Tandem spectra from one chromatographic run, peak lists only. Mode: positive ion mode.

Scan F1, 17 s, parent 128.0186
82.069 <7> 86.993 <14> 87.992 <7> 103.004 <6> 105.002 <7> 106.860 <6> 110.007 <40> 118.019 <6> 119.031 <6> 128.019 <100>

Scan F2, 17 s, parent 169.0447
80.945 <18> 95.061 <97> 96.065 <31> 110.005 <45> 112.846 <24> 112.894 <41> 118.030 <22> 120.973 <32> 122.066 <28> 125.090 <29> 128.020 <67> 146.027 <60> 147.022 <20> 151.036 <92> 152.028 <37> 159.013 <28> 165.040 <30> 169.045 <100>

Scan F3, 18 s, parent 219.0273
83.066 <20> 84.078 <20> 100.075 <22> 110.076 <24> 120.063 <26> 125.090 <25> 126.109 <18> 128.072 <16> 128.995 <16> 131.001 <24> 138.099 <20> 141.056 <20> 143.022 <24> 143.128 <20> 144.024 <18> 145.054 <20> 147.017 <32> 148.066 <29> 149.011 <23> 154.061 <18> 156.067 <32> 159.025 <22> 161.037 <26> 165.020 <15> 166.031 <20> 174.076 <36> 175.048 <21> 177.026 <29> 186.094 <19> 186.111 <16> 191.073 <30> 200.097 <36> 201.098 <20> 202.068 <22> 203.104 <19> 219.029 <100>

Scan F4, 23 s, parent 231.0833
83.049 <6> 86.098 <6> 99.043 <16> 100.968 <9> 110.026 <7> 110.071 <6> 111.032 <6> 114.063 <10> 126.092 <13> 127.038 <6> 142.121 <7> 143.090 <10> 144.959 <6> 147.114 <7> 155.047 <8> 157.062 <5> 160.074 <7> 162.968 <16> 166.130 <5> 172.099 <8> 179.029 <9> 180.973 <6> 184.104 <7> 185.103 <5> 187.009 <8> 198.026 <7> 200.145 <14> 208.975 <11> 209.055 <6> 212.091 <10> 213.078 <7> 213.098 <10> 214.063 <11> 214.125 <8> 221.124 <8> 231.081 <100>

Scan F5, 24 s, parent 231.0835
84.048 <10> 86.093 <10> 95.046 <9> 101.023 <5> 115.063 <8> 126.087 <8> 129.100 <17> 131.056 <7> 137.000 <7> 139.115 <6> 148.088 <11> 151.036 <6> 158.078 <7> 160.028 <10> 170.045 <9> 172.995 <7> 179.969 <6> 180.048 <9> 180.978 <6> 184.096 <14> 184.119 <10> 185.123 <7> 186.059 <6> 186.103 <6> 188.116 <6> 190.961 <8> 195.066 <15> 207.965 <6> 208.118 <10> 208.978 <7> 209.073 <10> 214.070 <10> 218.075 <7> 223.015 <10> 225.063 <10> 231.083 <100>

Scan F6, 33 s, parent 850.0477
299.929 <10> 431.949 <5> 523.953 <5> 563.965 <9> 655.976 <7> 675.982 <12> 808.001 <100> 809.013 <22> 850.046 <33>

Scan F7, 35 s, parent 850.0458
245.937 <7> 264.931 <4> 337.100 <4> 563.975 <5> 655.979 <4> 675.978 <5> 807.838 <7> 807.918 <10> 808.001 <100> 809.003 <16> 809.988 <5>

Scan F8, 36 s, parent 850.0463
203.087 <5> 245.929 <6> 543.956 <7> 655.973 <4> 675.976 <8> 693.967 <4> 808.001 <100> 809.001 <20> 850.044 <37>

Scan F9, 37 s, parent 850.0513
175.984 <6> 245.933 <5> 297.927 <5> 543.960 <6> 675.973 <12> 676.976 <5> 693.988 <6> 807.998 <100> 808.997 <17> 810.005 <4> 850.043 <31>

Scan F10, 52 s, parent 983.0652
140.067 <7> 207.068 <4> 231.961 <5> 366.024 <5> 447.956 <8> 453.948 <12> 489.379 <5> 506.932 <4> 524.923 <4> 541.204 <5> 544.722 <4> 595.865 <5> 609.046 <5> 677.978 <10> 680.184 <5> 754.963 <5> 790.003 <6> 813.639 <6> 921.865 <5> 922.011 <100> 923.020 <20> 944.958 <4>

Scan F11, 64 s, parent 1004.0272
86.095 <8> 88.074 <6> 214.037 <6> 315.233 <6> 384.900 <4> 472.989 <6> 547.925 <5> 584.952 <4> 621.916 <5> 652.415 <7> 709.543 <6> 747.046 <7> 775.867 <7> 802.868 <10> 829.158 <6> 846.192 <7> 857.674 <5> 865.597 <6> 882.504 <6> 902.007 <4> 902.127 <6> 921.985 <9> 923.035 <9> 924.022 <5> 943.997 <100> 945.009 <33>

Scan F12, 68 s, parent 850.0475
245.939 <7> 359.950 <5> 523.949 <4> 655.979 <7> 675.988 <16> 708.233 <4> 807.994 <100> 809.006 <21> 850.052 <38>

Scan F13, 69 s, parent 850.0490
247.929 <5> 397.107 <4> 411.449 <4> 451.964 <6> 563.974 <8> 675.972 <9> 676.971 <5> 693.982 <4> 807.880 <5> 808.001 <100> 808.999 <21> 850.049 <37>

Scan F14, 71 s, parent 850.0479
184.964 <4> 245.936 <5> 543.974 <4> 675.984 <14> 807.998 <100> 809.007 <18> 850.050 <34>

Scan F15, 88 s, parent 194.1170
84.960 <5> 107.066 <7> 127.051 <7> 135.043 <29> 137.056 <6> 148.986 <6> 152.966 <8> 169.959 <8> 172.991 <7> 178.944 <12> 182.925 <6> 194.115 <100>

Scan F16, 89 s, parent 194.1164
84.083 <22> 107.046 <8> 123.054 <6> 130.096 <10> 132.078 <6> 133.029 <21> 135.042 <35> 136.952 <9> 151.057 <10> 152.941 <9> 153.000 <9> 155.048 <6> 164.942 <9> 165.003 <13> 166.023 <12> 170.971 <6> 171.053 <10> 175.117 <6> 183.019 <8> 187.100 <10> 194.119 <100>

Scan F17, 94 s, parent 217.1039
84.959 <8> 88.957 <8> 93.067 <7> 96.047 <12> 114.021 <16> 120.085 <17> 144.101 <8> 146.086 <14> 147.109 <8> 152.984 <9> 155.112 <8> 159.106 <12> 165.008 <8> 175.060 <7> 177.040 <13> 188.154 <6> 189.081 <17> 191.070 <9> 198.058 <10> 200.102 <5> 212.016 <13> 217.103 <100>

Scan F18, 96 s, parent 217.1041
87.045 <12> 90.056 <12> 96.044 <16> 100.993 <14> 102.946 <8> 120.086 <13> 121.055 <18> 123.070 <14> 128.069 <18> 130.088 <7> 144.084 <10> 147.063 <12> 149.105 <10> 171.991 <7> 172.149 <23> 175.086 <11> 175.126 <10> 181.021 <13> 183.018 <9> 184.799 <6> 185.059 <5> 193.122 <18> 195.051 <9> 198.081 <11> 200.066 <9> 204.129 <10> 217.103 <100>

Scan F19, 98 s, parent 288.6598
84.042 <20> 84.079 <28> 114.063 <16> 120.082 <100> 123.048 <17> 131.077 <14> 142.090 <14> 144.098 <26> 146.095 <15> 147.113 <30> 155.097 <15> 160.060 <14> 171.111 <48> 178.116 <15> 180.066 <15> 181.032 <18> 185.090 <15> 191.126 <29> 196.072 <20> 200.064 <15> 219.110 <17> 226.058 <16> 229.114 <16> 243.112 <20> 244.121 <20> 244.160 <34> 253.114 <19> 254.149 <22> 267.103 <22> 269.119 <15> 269.150 <15> 271.127 <16> 271.162 <16> 281.176 <23> 287.113 <18> 287.154 <34>

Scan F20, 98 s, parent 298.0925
96.057 <15> 126.999 <19> 131.047 <14> 135.025 <16> 135.087 <21> 148.078 <16> 152.032 <21> 153.058 <13> 157.102 <14> 174.091 <15> 187.108 <41> 192.027 <29> 193.015 <14> 204.063 <23> 206.092 <15> 206.114 <13> 218.052 <17> 232.061 <38> 238.027 <16> 239.063 <13> 239.114 <27> 246.075 <17> 251.155 <15> 262.068 <24> 265.132 <17> 279.131 <19> 280.084 <17> 282.090 <28> 286.189 <14> 289.109 <13> 295.984 <13> 296.081 <14> 296.109 <25> 296.146 <18> 296.204 <14> 298.093 <100>

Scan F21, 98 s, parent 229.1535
84.076 <3> 86.095 <45> 116.069 <60> 117.073 <5> 132.100 <8> 135.066 <3> 137.058 <3> 138.098 <3> 150.057 <3> 152.086 <4> 155.037 <4> 158.059 <3> 164.016 <3> 165.050 <4> 176.970 <3> 182.042 <3> 183.113 <4> 185.130 <5> 186.961 <3> 188.037 <9> 191.071 <3> 195.110 <4> 197.083 <3> 198.984 <6> 204.962 <5> 207.048 <4> 207.092 <4> 210.067 <5> 211.068 <10> 212.044 <4> 212.060 <4> 213.160 <3> 217.041 <3> 219.126 <4> 220.081 <5> 229.156 <100>

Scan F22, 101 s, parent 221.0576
81.034 <5> 84.958 <5> 95.050 <5> 113.091 <7> 126.060 <7> 133.082 <4> 134.061 <5> 136.074 <7> 141.057 <5> 142.978 <5> 146.076 <5> 149.053 <7> 151.032 <4> 160.078 <6> 163.025 <5> 173.083 <5> 176.074 <4> 177.024 <4> 179.085 <5> 184.076 <5> 185.079 <5> 186.094 <11> 187.073 <11> 188.058 <6> 188.119 <6> 189.038 <5> 190.092 <6> 190.783 <7> 195.077 <7> 199.125 <6> 201.073 <7> 202.142 <9> 215.136 <9> 221.059 <100>

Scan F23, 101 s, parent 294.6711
86.097 <54> 89.044 <18> 98.019 <19> 114.067 <42> 119.068 <18> 120.083 <34> 127.085 <22> 129.101 <26> 133.072 <20> 136.043 <27> 136.077 <51> 147.110 <55> 167.074 <19> 168.062 <25> 173.123 <20> 177.110 <24> 195.111 <27> 201.067 <30> 201.122 <100> 202.112 <18> 225.120 <22> 229.116 <34> 233.086 <28> 237.155 <19> 238.145 <21> 247.132 <18> 251.120 <22> 256.148 <36> 271.094 <20> 271.146 <23> 275.137 <22> 276.097 <32> 277.116 <40> 285.166 <17> 287.818 <18> 293.161 <66>

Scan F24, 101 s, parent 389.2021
84.044 <35> 84.081 <25> 86.096 <49> 102.053 <43> 120.071 <25> 129.065 <24> 135.061 <19> 156.073 <26> 167.076 <35> 171.067 <27> 182.087 <20> 195.071 <18> 199.106 <24> 202.093 <18> 203.102 <30> 212.098 <26> 212.128 <23> 213.096 <21> 215.133 <28> 240.102 <24> 243.131 <46> 253.088 <19> 273.109 <23> 274.094 <19> 277.041 <20> 282.097 <17> 292.314 <24> 338.063 <18> 341.191 <18> 343.115 <23> 371.153 <26> 371.198 <45> 372.168 <29> 372.679 <25> 387.202 <56> 389.206 <100>

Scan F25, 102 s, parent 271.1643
86.097 <6> 95.010 <7> 110.096 <7> 114.033 <6> 115.086 <6> 127.046 <10> 130.087 <13> 131.046 <7> 143.072 <9> 157.131 <12> 158.121 <8> 159.092 <5> 161.098 <6> 163.082 <5> 164.065 <6> 165.055 <6> 166.067 <5> 167.110 <9> 170.061 <7> 173.127 <7> 175.102 <13> 183.070 <9> 194.109 <6> 198.108 <5> 199.003 <7> 209.040 <5> 210.075 <7> 211.126 <6> 213.087 <6> 226.066 <7> 231.096 <6> 252.082 <6> 252.122 <8> 253.151 <12> 256.189 <6> 271.165 <100>

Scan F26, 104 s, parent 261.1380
84.046 <28> 86.097 <15> 110.973 <7> 115.058 <7> 120.079 <10> 132.101 <17> 144.081 <16> 146.060 <10> 148.078 <7> 148.109 <9> 158.056 <7> 165.059 <25> 166.078 <8> 170.061 <9> 174.100 <10> 175.082 <8> 178.050 <7> 184.066 <7> 188.071 <7> 188.091 <13> 198.065 <10> 198.123 <10> 202.030 <8> 204.065 <7> 207.068 <9> 224.006 <10> 225.171 <12> 233.059 <10> 240.140 <9> 241.049 <8> 243.014 <7> 243.109 <8> 244.116 <29> 252.145 <7> 258.043 <8> 261.137 <100>

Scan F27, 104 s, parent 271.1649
86.096 <12> 90.053 <6> 101.059 <6> 103.061 <5> 110.065 <5> 113.100 <5> 126.088 <6> 129.164 <5> 130.084 <7> 140.067 <5> 157.132 <12> 158.893 <7> 161.075 <5> 161.092 <5> 164.077 <5> 167.064 <5> 173.092 <4> 180.074 <8> 191.067 <5> 214.020 <5> 225.163 <5> 226.071 <5> 226.096 <6> 227.033 <6> 227.121 <6> 243.126 <6> 247.098 <6> 247.136 <5> 250.057 <5> 253.143 <6> 256.008 <6> 263.891 <5> 271.164 <100>

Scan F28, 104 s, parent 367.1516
84.042 <20> 84.081 <36> 110.069 <17> 130.067 <13> 130.083 <20> 144.062 <15> 153.057 <18> 156.078 <40> 159.088 <15> 165.053 <36> 167.056 <15> 175.083 <15> 182.058 <24> 183.064 <28> 184.075 <20> 199.089 <20> 208.077 <15> 213.083 <17> 216.140 <14> 223.099 <15> 229.088 <15> 237.129 <15> 246.181 <19> 249.078 <17> 250.116 <16> 290.050 <13> 302.151 <22> 338.206 <15> 347.126 <35> 357.195 <36> 358.191 <18> 361.220 <16> 365.094 <26> 365.141 <59> 365.171 <30> 367.153 <100>

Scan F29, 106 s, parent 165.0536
84.960 <11> 102.972 <6> 122.059 <6> 123.046 <10> 124.036 <4> 125.990 <7> 137.061 <63> 141.955 <6> 143.109 <3> 144.041 <5> 146.937 <5> 155.009 <6> 165.055 <100>

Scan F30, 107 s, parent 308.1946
84.083 <12> 86.096 <100> 102.058 <15> 130.087 <9> 138.091 <11> 146.092 <9> 162.036 <9> 175.121 <36> 176.127 <7> 177.111 <10> 179.117 <9> 183.113 <34> 194.136 <14> 199.110 <7> 201.120 <15> 202.128 <10> 211.102 <10> 214.065 <8> 221.046 <9> 221.093 <11> 231.101 <8> 235.086 <9> 236.103 <7> 243.133 <8> 249.049 <8> 257.160 <12> 265.159 <9> 272.167 <7> 274.186 <41> 284.116 <11> 289.118 <10> 299.181 <7> 305.056 <9> 306.162 <20> 306.680 <18> 308.195 <11>

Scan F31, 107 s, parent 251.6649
84.082 <10> 85.058 <9> 86.096 <100> 111.077 <8> 112.078 <8> 125.070 <8> 129.101 <25> 130.084 <17> 130.106 <15> 132.978 <8> 134.056 <9> 142.041 <8> 147.121 <16> 148.110 <8> 161.064 <15> 162.053 <9> 168.088 <12> 173.063 <9> 176.073 <15> 189.064 <17> 205.089 <13> 207.079 <14> 208.058 <8> 208.132 <9> 215.139 <24> 216.067 <8> 227.159 <8> 232.112 <11> 233.096 <13> 234.133 <8> 235.064 <8> 235.170 <11> 242.120 <8> 243.131 <19> 250.105 <22> 250.141 <21>

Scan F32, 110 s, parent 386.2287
86.094 <29> 118.082 <11> 124.073 <9> 129.100 <16> 136.071 <15> 138.094 <11> 157.080 <12> 166.087 <10> 166.985 <10> 193.094 <11> 196.072 <15> 197.078 <9> 200.073 <11> 203.063 <10> 217.117 <11> 229.080 <11> 237.128 <16> 256.844 <11> 267.117 <10> 272.100 <10> 275.139 <10> 282.167 <12> 284.148 <12> 298.120 <16> 309.145 <11> 339.165 <19> 344.133 <13> 369.137 <15> 369.161 <10> 370.177 <10> 371.158 <10> 379.224 <12> 381.799 <10> 383.019 <14> 384.098 <29> 386.232 <100>

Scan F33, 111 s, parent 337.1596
86.034 <7> 128.044 <6> 138.023 <7> 145.098 <10> 158.031 <7> 170.022 <6> 182.078 <19> 187.107 <6> 189.094 <8> 199.765 <7> 201.119 <9> 208.059 <7> 212.107 <7> 215.092 <7> 221.998 <7> 230.144 <6> 234.122 <100> 235.115 <11> 237.092 <7> 247.148 <8> 252.135 <39> 254.154 <7> 276.140 <10> 278.114 <10> 282.035 <6> 306.053 <7> 314.176 <7> 315.155 <7> 317.112 <9> 318.102 <8> 319.148 <11> 319.201 <9> 327.145 <7> 329.701 <7> 335.150 <23> 335.196 <8>

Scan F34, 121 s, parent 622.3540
120.081 <19> 129.103 <11> 150.093 <10> 159.089 <9> 164.054 <14> 185.097 <8> 186.957 <11> 198.082 <9> 214.090 <8> 242.189 <8> 248.993 <10> 261.199 <12> 296.106 <8> 304.149 <30> 305.147 <17> 313.158 <9> 316.130 <10> 329.956 <11> 331.955 <20> 335.170 <17> 348.116 <9> 366.178 <10> 394.126 <12> 406.134 <8> 430.130 <8> 448.255 <9> 477.979 <9> 494.755 <12> 540.001 <9> 604.275 <10> 606.655 <8> 619.274 <34> 620.200 <15> 620.278 <18> 620.753 <12> 622.358 <100>

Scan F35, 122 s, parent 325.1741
84.079 <4> 114.054 <3> 116.075 <5> 120.084 <5> 130.089 <4> 137.056 <6> 146.066 <4> 177.054 <4> 183.113 <4> 197.133 <7> 199.051 <5> 203.052 <4> 207.117 <9> 212.096 <6> 215.142 <7> 220.137 <6> 224.217 <4> 225.090 <4> 225.125 <16> 229.155 <13> 243.112 <5> 245.057 <5> 267.112 <4> 294.179 <4> 297.993 <3> 301.105 <4> 306.097 <4> 308.167 <6> 308.270 <6> 315.665 <4> 316.668 <7> 317.173 <5> 323.218 <4> 325.174 <100>

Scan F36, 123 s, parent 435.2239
86.098 <4> 120.081 <6> 123.045 <5> 136.076 <10> 137.077 <5> 169.095 <5> 193.091 <5> 215.137 <100> 216.143 <14> 271.778 <4> 298.179 <5> 389.170 <7> 416.079 <4> 417.117 <5> 426.226 <5> 427.719 <5> 433.134 <5> 433.188 <6>

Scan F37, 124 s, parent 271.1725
107.049 <18> 112.112 <8> 129.136 <6> 135.044 <5> 150.067 <18> 155.115 <6> 165.089 <20> 189.130 <13> 191.069 <100> 192.074 <6> 206.116 <7> 212.174 <6> 229.201 <12> 250.163 <5> 271.174 <28>

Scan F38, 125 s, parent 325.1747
86.099 <6> 89.061 <3> 95.050 <3> 101.069 <4> 108.043 <3> 115.052 <3> 116.071 <4> 132.067 <3> 137.060 <4> 145.051 <3> 183.116 <5> 207.115 <4> 222.070 <3> 223.153 <3> 225.123 <8> 229.156 <4> 247.058 <5> 261.174 <4> 266.079 <4> 271.112 <4> 278.094 <4> 279.783 <3> 284.196 <4> 288.069 <3> 288.110 <3> 291.129 <3> 303.683 <3> 305.214 <3> 306.185 <4> 312.058 <3> 314.084 <3> 314.670 <3> 315.178 <4> 315.683 <3> 322.054 <3> 325.173 <100>

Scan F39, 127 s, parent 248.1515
112.108 <8> 119.047 <8> 129.112 <7> 129.137 <6> 145.050 <4> 153.069 <4> 154.121 <4> 155.115 <40> 156.122 <7> 163.037 <5> 172.013 <4> 178.079 <9> 183.075 <4> 184.076 <4> 186.079 <4> 203.063 <5> 210.065 <11> 211.075 <7> 213.026 <4> 221.044 <5> 225.093 <97> 226.090 <9> 229.200 <19> 229.818 <6> 230.203 <9> 231.123 <5> 238.099 <4> 240.143 <7> 248.151 <100>

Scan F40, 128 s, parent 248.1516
81.068 <4> 107.047 <4> 112.112 <4> 119.048 <5> 119.074 <3> 120.051 <4> 138.839 <4> 140.101 <3> 147.120 <3> 152.063 <3> 155.115 <24> 165.065 <3> 168.051 <3> 172.082 <2> 180.059 <2> 181.066 <3> 182.069 <6> 183.977 <3> 185.057 <3> 185.082 <3> 203.221 <4> 205.062 <4> 207.081 <2> 210.064 <4> 212.179 <4> 225.046 <3> 225.091 <44> 226.063 <3> 226.095 <8> 227.143 <5> 229.200 <28> 235.138 <3> 237.157 <3> 239.103 <3> 240.141 <8> 248.152 <100>

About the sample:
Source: Mus musculus
MS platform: maXis
Preparation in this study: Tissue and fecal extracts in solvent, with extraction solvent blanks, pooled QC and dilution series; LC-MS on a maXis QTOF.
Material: feces
Treatment: control with PIC
Title: CalTech murine model autism study
